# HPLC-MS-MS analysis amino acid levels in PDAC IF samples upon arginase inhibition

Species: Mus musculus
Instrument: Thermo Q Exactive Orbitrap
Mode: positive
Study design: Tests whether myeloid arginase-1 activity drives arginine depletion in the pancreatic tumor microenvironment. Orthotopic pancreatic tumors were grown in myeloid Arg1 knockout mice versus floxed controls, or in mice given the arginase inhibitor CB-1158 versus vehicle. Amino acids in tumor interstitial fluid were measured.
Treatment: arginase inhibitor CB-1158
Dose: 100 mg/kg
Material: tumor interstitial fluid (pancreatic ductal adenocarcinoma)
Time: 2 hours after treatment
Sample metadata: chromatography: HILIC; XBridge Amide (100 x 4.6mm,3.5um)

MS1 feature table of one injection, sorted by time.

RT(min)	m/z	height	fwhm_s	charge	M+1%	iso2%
4.71	253.1325	6.8e4	45	-	-	-
4.71	107.9667	6.6e4	57	-	-	-
4.71	176.9920	4.2e4	39	-	-	-
4.71	194.1170	3.7e4	64	-	-	-
4.71	125.0901	3.3e4	48	-	-	-
4.73	155.0869	6.2e4	64	-	-	-
4.73	208.9182	3.5e4	39	-	-	-
4.73	194.0655	3.2e4	35	-	-	-
4.76	185.1648	2.8e4	23	-	-	-
4.76	83.0685	2.6e4	29	-	-	-
4.78	192.1500	2.5e5	25	-	-	-
4.78	484.2061	1.6e5	15	1	20	-
4.78	489.1617	1.2e5	15	-	-	-
4.78	291.1199	1.2e5	36	-	-	-
4.78	314.2167	8.7e4	46	-	-	-
4.78	275.1461	6.3e4	20	-	-	-
4.78	319.1722	5.6e4	36	-	-	-
4.78	193.1587	4.8e4	28	-	-	-
4.78	253.1641	3.5e4	38	-	-	-
4.78	262.1339	3.0e4	29	-	-	-
4.78	216.0601	2.8e4	17	-	-	-
4.81	174.1487	5.5e5	35	-	-	-
4.81	491.2984	2.8e5	25	-	-	-
4.81	398.3115	2.6e5	34	1	18	-
4.81	114.0912	2.1e5	70	-	-	-
4.81	192.1665	1.4e5	28	-	-	-
4.81	362.2406	1.4e5	38	-	-	-
4.81	250.2010	6.2e4	26	-	-	-
4.81	194.1660	6.0e4	42	-	-	-
4.81	270.1907	5.2e4	39	-	-	-
4.81	192.2570	4.8e4	26	-	-	-
4.81	248.1852	4.0e4	36	-	-	-
4.81	231.1810	3.9e4	41	-	-	-
4.81	192.0630	3.7e4	19	-	-	-
4.81	192.1766	3.3e4	20	-	-	-
4.81	209.1377	3.3e4	6	-	-	-
4.81	341.2623	3.1e4	39	-	-	-
4.81	193.0058	3.1e4	7	-	-	-
4.83	192.1683	2.4e5	35	-	-	-
4.83	192.1891	4.5e4	31	-	-	-
4.83	192.1284	4.4e4	39	-	-	-
4.83	207.9851	2.6e4	15	-	-	-
4.85	453.3425	4.5e5	35	1	26	5
4.85	194.1633	1.3e5	36	-	-	-
4.85	470.3690	8.5e4	28	-	-	-
4.85	193.1570	7.4e4	36	-	-	-
4.85	192.2304	5.4e4	70	-	-	-
4.85	93.0649	4.1e4	67	-	-	-
4.85	235.0763	3.3e4	20	-	-	-
4.85	170.1172	2.6e4	58	-	-	-
4.88	138.0911	5.5e4	50	-	-	-
4.88	112.0616	4.6e4	60	-	-	-
4.88	236.1662	4.4e4	44	-	-	-
4.88	363.2441	3.3e4	29	-	-	-
4.88	176.0916	3.1e4	52	-	-	-
4.88	241.1906	3.1e4	41	-	-	-
4.98	208.1539	6.1e4	38	-	-	-
5.00	419.1691	3.2e4	19	-	-	-
5.00	123.0597	3.1e4	10	-	-	-
5.00	436.1956	2.8e4	13	-	-	-
5.03	125.0820	3.0e4	19	-	-	-
5.05	86.0235	3.4e4	47	-	-	-
5.07	286.2314	3.2e5	38	-	-	-
5.07	173.0781	6.8e4	37	-	-	-
5.07	325.8430	4.0e4	15	-	-	-
5.07	242.8638	2.9e4	31	-	-	-
5.07	83.0690	2.7e4	15	-	-	-
5.10	224.8918	9.1e4	41	-	-	-
5.10	474.3261	2.8e4	19	-	-	-
5.10	123.0510	2.8e4	15	-	-	-
5.12	225.1887	4.0e4	176	-	-	-
5.12	273.2281	3.2e4	13	-	-	-
5.15	110.0599	4.4e4	67	-	-	-
5.15	399.7755	2.7e4	19	-	-	-
5.17	240.8658	1.3e5	39	-	-	-
5.17	298.8242	7.3e4	41	-	-	-
5.17	300.8217	4.4e4	25	-	-	-
5.17	100.0392	4.3e4	59	-	-	-
5.17	444.3310	4.3e4	23	-	-	-
5.17	282.8503	4.1e4	38	-	-	-
5.17	465.2606	3.9e4	22	-	-	-
5.17	184.0600	3.6e4	20	-	-	-
5.17	134.0711	3.5e4	55	-	-	-
5.17	164.9671	3.0e4	34	-	-	-
5.17	408.3673	2.8e4	20	-	-	-
5.17	356.7827	2.7e4	15	-	-	-
5.20	123.9406	3.2e5	48	-	-	-
5.20	141.9126	1.4e5	42	-	-	-
5.20	102.0337	6.4e4	19	-	-	-
5.20	181.8993	6.3e4	38	-	-	-
5.20	314.7982	5.5e4	19	-	-	-
5.20	127.1228	5.5e4	38	-	-	-
5.20	99.0551	5.4e4	106	-	-	-
5.20	328.2323	4.1e4	13	-	-	-
5.20	148.9932	3.6e4	19	-	-	-
5.20	372.7565	3.5e4	19	-	-	-
5.20	374.7538	3.4e4	18	-	-	-
5.20	316.7957	3.3e4	20	-	-	-
5.20	122.5469	2.9e4	10	-	-	-
5.22	286.2481	8.6e4	20	-	-	-
5.22	255.8315	5.1e4	10	-	-	-
5.22	438.3780	4.6e4	35	-	-	-
5.22	349.1616	3.3e4	15	-	-	-
5.22	447.3460	3.2e4	107	-	-	-
5.22	183.8962	2.8e4	20	-	-	-
5.24	124.0868	4.5e5	67	-	-	-
5.24	74.0964	3.7e5	68	-	-	-
5.24	98.9186	2.4e5	7	-	-	-
5.24	265.1309	2.4e5	42	-	-	-
5.24	213.8469	2.4e5	9	-	-	-
5.24	228.1954	1.9e5	23	-	-	-
5.24	197.8730	1.7e5	12	-	-	-
5.24	287.7793	1.2e5	6	-	-	-
5.24	271.8055	1.1e5	7	-	-	-
5.24	215.8444	1.0e5	7	-	-	-
5.24	116.1068	9.6e4	70	-	-	-
5.24	245.1146	9.2e4	45	-	-	-
5.24	273.8027	9.0e4	7	-	-	-
5.24	289.7767	8.7e4	6	-	-	-
5.24	96.0442	8.2e4	81	-	-	-
5.24	199.8702	8.0e4	9	-	-	-
5.24	166.0973	8.0e4	18	-	-	-
5.24	345.7376	7.6e4	6	-	-	-
5.24	347.7348	6.9e4	9	-	-	-
5.24	165.1134	6.9e4	22	-	-	-
5.24	82.9448	5.3e4	20	-	-	-
5.24	331.7610	5.1e4	7	-	-	-
5.24	394.3518	4.6e4	19	-	-	-
5.24	257.8288	4.6e4	6	-	-	-
5.24	192.9658	4.5e4	41	-	-	-
5.24	363.7089	4.4e4	6	-	-	-
5.24	436.2995	4.2e4	7	-	-	-
5.24	139.1227	4.2e4	49	-	-	-
5.24	482.4041	3.9e4	22	-	-	-
5.24	488.3571	3.9e4	15	-	-	-
5.24	193.0014	3.8e4	9	-	-	-
5.24	329.7638	3.5e4	9	-	-	-
5.24	137.0708	3.4e4	65	-	-	-
5.24	291.7741	3.2e4	6	-	-	-
5.24	188.9576	3.1e4	9	-	-	-
5.24	380.3361	3.0e4	20	-	-	-
5.24	125.1071	3.0e4	41	-	-	-
5.24	275.8001	2.8e4	7	-	-	-
5.24	298.0963	2.7e4	9	-	-	-
5.24	302.2431	2.7e4	39	-	-	-
5.27	122.0811	8.0e5	9	-	-	-
5.27	374.3620	4.3e5	6	1	21	-
5.27	372.3464	3.9e5	6	1	27	-
5.27	207.1237	2.3e5	7	-	-	-
5.27	100.0755	1.8e5	75	-	-	-
5.27	88.0756	1.3e5	32	-	-	-
5.27	372.2587	9.8e4	7	-	-	-
5.27	393.1875	7.6e4	7	-	-	-
5.27	172.0968	6.2e4	19	-	-	-
5.27	181.1695	4.9e4	18	-	-	-
5.27	161.9925	3.8e4	10	-	-	-
5.27	452.3939	3.1e4	26	-	-	-
5.27	226.1796	3.0e4	15	-	-	-
5.27	414.3205	2.8e4	20	-	-	-
5.29	330.3360	3.4e5	9	-	-	-
5.29	104.0705	2.2e5	10	-	-	-
5.29	416.2846	1.7e5	6	-	-	-
5.29	356.3516	1.2e5	7	-	-	-
5.29	481.2397	1.0e5	6	-	-	-
5.29	83.0575	8.8e4	19	-	-	-
5.29	65.0192	8.2e4	11	-	-	-
5.29	437.2141	6.8e4	4	-	-	-
5.29	458.3133	6.8e4	7	-	-	-
5.29	344.3150	6.7e4	10	-	-	-
5.29	138.1276	3.6e4	10	-	-	-
5.32	431.2393	3.8e5	6	-	-	-
5.32	402.2686	2.7e5	6	-	-	-
5.32	358.2425	2.5e5	10	-	-	-
5.32	299.1611	2.0e5	6	-	-	-
5.32	490.3208	1.9e5	7	-	-	-
5.32	314.2168	1.8e5	7	-	-	-
5.32	460.3105	1.6e5	6	-	-	-
5.32	316.3202	1.2e5	7	-	-	-
5.32	246.1520	1.0e5	6	-	-	-
5.32	128.1068	1.0e5	7	-	-	-
5.32	270.1908	8.3e4	4	-	-	-
5.32	250.2009	6.5e4	20	-	-	-
5.32	141.1020	6.4e4	71	-	-	-
5.32	415.2775	5.0e4	7	-	-	-
5.32	182.0811	4.8e4	9	-	-	-
5.32	213.1595	3.7e4	36	-	-	-
5.32	139.0864	3.7e4	14	-	-	-
5.32	92.1101	3.3e4	65	-	-	-
5.34	370.2582	8.1e5	7	1	24	-
5.34	228.2682	7.2e5	6	-	-	-
5.34	300.2892	5.8e5	7	1	14	-
5.34	258.2788	4.8e5	7	-	-	-
5.34	162.0547	3.9e5	6	-	-	-
5.34	214.2526	3.8e5	7	1	18	-
5.34	288.2893	3.4e5	9	1	25	-
5.34	298.3463	3.3e5	6	-	-	-
5.34	270.3151	2.7e5	6	-	-	-
5.34	302.3048	2.5e5	7	-	-	-
5.34	242.2838	2.0e5	7	-	-	-
5.34	313.3209	1.9e5	6	-	-	-
5.34	446.2939	1.8e5	7	-	-	-
5.34	96.8021	1.7e5	6	-	-	-
5.34	326.3772	1.6e5	6	-	-	-
5.34	193.1562	1.5e5	9	-	-	-
5.34	467.2242	1.5e5	7	-	-	-
5.34	156.1381	1.4e5	10	-	-	-
5.34	335.2209	1.4e5	7	-	-	-
5.34	318.2787	1.3e5	7	-	-	-
5.34	184.0732	1.3e5	8	-	-	-
5.34	272.2945	1.2e5	6	-	-	-
5.34	299.1486	1.0e5	6	-	-	-
5.34	423.1979	9.2e4	11	-	-	-
5.34	243.0988	9.2e4	6	-	-	-
5.34	368.4240	8.8e4	6	-	-	-
5.34	282.2787	8.3e4	8	-	-	-
5.34	469.1949	8.3e4	6	-	-	-
5.34	379.1724	7.3e4	6	-	-	-
5.34	317.2109	6.1e4	7	-	-	-
5.34	328.3204	5.7e4	11	-	-	-
5.34	274.2737	5.5e4	7	-	-	-
5.34	124.9996	4.9e4	6	-	-	-
5.34	83.0516	3.1e4	54	-	-	-
5.36	409.1824	6.7e5	7	1	18	-
5.36	453.2085	6.5e5	7	1	22	-
5.36	432.2793	6.5e5	8	1	21	-
5.36	483.2223	6.1e5	10	1	22	-
5.36	452.3727	6.1e5	6	1	25	-
5.36	447.1509	5.9e5	8	1	20	8
5.36	454.3884	5.9e5	7	1	29	-
5.36	476.3054	5.6e5	6	1	27	-
5.36	450.3580	4.5e5	7	1	32	-
5.36	497.2351	4.4e5	7	1	21	-
5.36	446.3250	3.5e5	6	1	31	-
5.36	414.3569	3.1e5	6	-	-	-
5.36	206.9817	3.0e5	7	-	-	-
5.36	476.3724	2.8e5	7	1	24	-
5.36	191.0078	2.4e5	7	-	-	-
5.36	283.1747	2.3e5	7	-	-	-
5.36	314.3412	2.3e5	7	-	-	-
5.36	244.2633	2.1e5	6	-	-	-
5.36	286.3100	1.9e5	6	-	-	-
5.36	484.4350	1.8e5	7	-	-	-
5.36	200.2369	1.8e5	6	-	-	-
5.36	474.3569	1.6e5	6	-	-	-
5.36	218.1900	1.5e5	4	-	-	-
5.36	241.1908	1.5e5	8	-	-	-
5.36	472.3413	1.5e5	6	-	-	-
5.36	412.3412	1.4e5	4	-	-	-
5.36	320.2943	1.2e5	6	-	-	-
5.36	482.4199	1.1e5	6	-	-	-
5.36	442.3881	1.1e5	6	-	-	-
5.36	431.1770	9.3e4	10	-	-	-
5.36	480.4038	9.1e4	6	-	-	-
5.36	415.1999	8.7e4	4	-	-	-
5.36	337.2370	6.0e4	6	-	-	-
5.36	418.2427	5.1e4	137	-	-	-
5.36	312.3256	4.5e4	8	-	-	-
5.36	82.0417	4.4e4	110	-	-	-
5.36	175.0339	3.9e4	10	-	-	-
5.36	470.3254	3.5e4	6	-	-	-
5.36	464.3131	3.1e4	6	-	-	-
5.36	171.1126	2.9e4	29	-	-	-
5.36	93.0446	2.8e4	83	-	-	-
5.39	277.1044	7.4e5	8	1	11	-
5.39	321.1303	6.0e5	8	1	10	-
5.39	422.3255	5.9e5	8	1	29	-
5.39	212.1490	2.7e5	8	-	-	-
5.39	371.3261	1.5e5	7	-	-	-
5.39	420.3092	1.0e5	8	-	-	-
5.39	401.2612	9.4e4	10	-	-	-
5.39	379.2482	7.1e4	7	-	-	-
5.39	393.2091	6.7e4	6	-	-	-
5.41	233.0782	7.4e5	8	-	-	-
5.41	217.1043	3.2e5	7	-	-	-
5.41	67.0417	2.4e5	98	-	-	-
5.41	185.1646	1.2e5	10	-	-	-
5.41	423.2739	1.1e5	8	-	-	-
5.41	305.1566	1.0e5	7	-	-	-
5.41	349.1826	8.6e4	8	-	-	-
5.41	133.0858	4.8e4	11	-	-	-
5.41	235.0763	4.7e4	6	-	-	-
5.41	320.2063	3.5e4	24	-	-	-
5.41	120.0686	3.3e4	39	-	-	-
5.43	386.3257	2.3e5	9	1	24	-
5.43	164.0817	2.0e5	9	-	-	-
5.43	467.2481	2.0e5	13	1	23	-
5.43	467.3003	1.4e5	8	2	36	-
5.43	489.3130	1.2e5	9	2	45	-
5.43	288.2528	1.2e5	10	-	-	-
5.43	119.0602	1.0e5	10	-	-	-
5.43	440.3090	8.3e4	7	-	-	-
5.43	228.1727	8.1e4	7	-	-	-
5.43	209.1646	6.4e4	9	-	-	-
5.43	204.1051	6.1e4	6	-	-	-
5.43	79.0412	5.8e4	7	-	-	-
5.43	200.1450	4.1e4	17	-	-	-
5.43	175.0864	4.0e4	36	-	-	-
5.46	253.1325	5.5e5	9	-	-	-
5.46	124.0523	4.7e5	9	-	-	-
5.46	206.1384	2.0e5	12	-	-	-
5.46	212.9381	2.0e5	9	-	-	-
5.46	196.9642	1.5e5	9	-	-	-
5.46	80.0494	1.0e5	17	-	-	-
5.46	384.3101	6.0e4	7	-	-	-
5.46	143.0813	5.5e4	46	-	-	-
5.46	198.0103	5.3e4	25	-	-	-
5.46	209.2010	4.2e4	6	-	-	-
5.46	145.0759	3.3e4	51	-	-	-
5.48	173.0782	7.4e5	9	-	-	-
5.48	394.2943	6.8e5	12	1	24	-
5.48	151.0963	6.3e5	10	1	7	-
5.48	168.1228	2.9e5	10	-	-	-
5.48	318.2994	8.4e4	17	-	-	-
5.48	492.3677	4.0e4	6	-	-	-
5.48	105.0657	3.4e4	70	-	-	-
5.51	208.1540	3.2e5	10	-	-	-
5.51	185.1282	1.0e5	12	-	-	-
5.51	243.1813	4.5e4	7	-	-	-
5.51	82.9448	4.2e4	23	-	-	-
5.51	296.1349	2.7e4	7	-	-	-
5.53	112.8956	4.7e5	20	-	-	-
5.53	272.1853	1.7e5	13	1	19	-
5.53	494.3596	1.0e5	13	1	28	-
5.53	410.2659	7.7e4	10	-	-	-
5.53	223.0842	3.2e4	7	-	-	-
5.53	146.0598	2.7e4	25	-	-	-
5.56	329.3156	5.5e5	12	1	20	-
5.56	213.9340	2.8e4	18	-	-	-
5.58	192.9661	3.9e5	12	-	-	-
5.58	176.9922	3.5e5	12	-	-	-
5.58	161.0183	9.0e4	13	-	-	-
5.58	111.0552	7.3e4	30	-	-	-
5.58	194.9642	6.0e4	12	-	-	-
5.58	266.1513	3.5e4	19	-	-	-
5.58	274.9690	2.6e4	9	-	-	-
5.60	392.2784	1.8e5	10	-	-	-
5.60	441.3311	1.7e5	16	1	29	-
5.60	302.2433	1.2e5	10	-	-	-
5.60	473.2637	9.7e4	17	1	33	-
5.60	197.0893	6.9e4	13	-	-	-
5.60	488.3362	4.2e4	10	-	-	-
5.60	207.1237	4.0e4	49	-	-	-
5.60	266.1723	3.4e4	9	-	-	-
5.60	127.1228	3.4e4	26	-	-	-
5.63	343.2948	4.8e5	10	1	19	-
5.63	357.2853	1.7e5	10	-	-	-
5.63	244.1904	1.7e5	15	1	13	-
5.63	118.0660	1.3e5	19	-	-	-
5.63	153.0899	1.2e5	16	-	-	-
5.63	117.1134	1.1e5	18	-	-	-
5.63	226.1798	6.1e4	13	-	-	-
5.63	408.2507	4.7e4	9	-	-	-
5.63	492.3438	4.3e4	12	-	-	-
5.63	282.1462	3.7e4	10	-	-	-
5.63	382.2940	3.3e4	9	-	-	-
5.63	247.0089	3.0e4	7	-	-	-
5.63	196.9973	3.0e4	9	-	-	-
5.63	289.2231	2.8e4	10	-	-	-
5.65	298.0963	5.3e5	10	1	12	-
5.65	401.3476	2.9e5	9	-	-	-
5.65	490.3286	1.0e5	10	1	27	-
5.65	472.3987	7.7e4	10	1	27	-
5.65	381.2508	6.9e4	9	-	-	-
5.65	202.9618	6.4e4	10	-	-	-
5.65	186.9879	5.7e4	10	-	-	-
5.65	212.9711	5.5e4	12	-	-	-
5.65	488.3109	5.1e4	13	-	-	-
5.65	155.0869	4.5e4	15	-	-	-
5.65	262.9819	3.4e4	20	-	-	-
5.65	465.2602	3.4e4	22	-	-	-
5.65	347.2355	3.1e4	12	-	-	-
5.65	143.1177	2.8e4	16	-	-	-
5.65	116.8907	2.6e4	17	-	-	-
5.68	358.2952	7.2e4	12	-	-	-
5.68	81.0460	5.8e4	6	-	-	-
5.68	86.0235	3.2e4	25	-	-	-
5.68	331.2046	2.7e4	9	-	-	-
5.70	464.3361	7.1e5	12	1	26	-
5.72	261.2171	3.0e4	6	-	-	-
5.72	125.0820	2.6e4	17	-	-	-
5.75	221.1695	7.3e4	13	-	-	-
5.75	478.3280	4.3e4	13	-	-	-
5.75	470.3839	3.6e4	9	-	-	-
5.75	316.9198	3.2e4	36	-	-	-
5.77	184.0729	1.5e5	16	-	-	-
5.77	131.0814	1.2e5	23	-	-	-
5.77	302.1755	6.1e4	10	-	-	-
5.77	291.6466	3.6e4	12	-	-	-
5.77	237.0287	2.8e4	10	-	-	-
5.77	221.0547	2.8e4	10	-	-	-
5.80	452.3130	1.3e5	10	1	26	-
5.80	462.3209	1.1e5	13	1	38	-
5.80	356.2789	8.9e4	10	-	-	-
5.80	490.3519	7.0e4	10	-	-	-
5.80	124.9996	4.6e4	16	-	-	-
5.80	271.2741	4.3e4	9	-	-	-
5.80	261.0734	4.1e4	14	-	-	-
5.80	121.9743	4.1e4	7	-	-	-
5.80	110.0712	3.7e4	69	-	-	-
5.80	134.0712	3.7e4	45	-	-	-
